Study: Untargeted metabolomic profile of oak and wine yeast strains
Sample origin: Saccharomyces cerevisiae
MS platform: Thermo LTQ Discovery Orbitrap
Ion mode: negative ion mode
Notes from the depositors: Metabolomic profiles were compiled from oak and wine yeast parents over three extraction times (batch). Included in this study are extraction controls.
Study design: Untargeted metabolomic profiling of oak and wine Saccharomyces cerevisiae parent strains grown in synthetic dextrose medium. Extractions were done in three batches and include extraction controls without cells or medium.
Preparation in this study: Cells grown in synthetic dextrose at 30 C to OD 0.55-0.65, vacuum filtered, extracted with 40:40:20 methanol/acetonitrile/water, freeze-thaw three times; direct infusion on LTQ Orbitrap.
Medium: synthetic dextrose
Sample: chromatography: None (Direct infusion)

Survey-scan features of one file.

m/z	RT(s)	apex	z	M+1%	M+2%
785.692	11	5.4e4	-	-	-
72.835	11	4.5e4	-	-	-
116.072	11	4.4e4	-	-	-
88.041	11	3.6e4	-	-	-
233.883	11	2.2e4	-	-	-
655.583	12	4.0e5	-	-	-
72.864	12	7.2e4	-	-	-
654.984	12	5.9e4	-	-	-
163.939	12	5.6e4	-	-	-
72.844	12	5.0e4	-	-	-
72.838	12	4.5e4	-	-	-
72.837	12	4.3e4	-	-	-
72.831	12	3.8e4	-	-	-
72.830	12	3.8e4	-	-	-
72.825	12	3.5e4	-	-	-
194.937	12	6.3e5	-	-	-
655.498	12	2.4e5	-	-	-
78.959	12	1.8e5	-	-	-
656.532	12	6.7e4	-	-	-
254.958	12	6.4e4	-	-	-
406.763	12	6.2e4	-	-	-
97.960	12	6.0e4	-	-	-
72.860	12	5.1e4	-	-	-
72.848	12	4.9e4	-	-	-
72.840	12	4.2e4	-	-	-
277.023	12	6.9e5	-	-	-
96.970	12	6.3e5	-	-	-
101.025	12	4.0e5	-	-	-
655.677	12	3.5e5	-	-	-
113.025	12	3.5e5	-	-	-
232.893	12	3.1e5	-	-	-
314.979	12	1.9e5	-	-	-
450.902	12	1.5e5	-	-	-
306.076	12	1.5e5	-	-	-
119.035	12	1.5e5	-	-	-
272.056	12	1.2e5	-	-	-
224.948	12	1.2e5	-	-	-
310.011	12	6.8e4	-	-	-
72.842	12	4.3e4	-	-	-
72.823	12	4.1e4	-	-	-
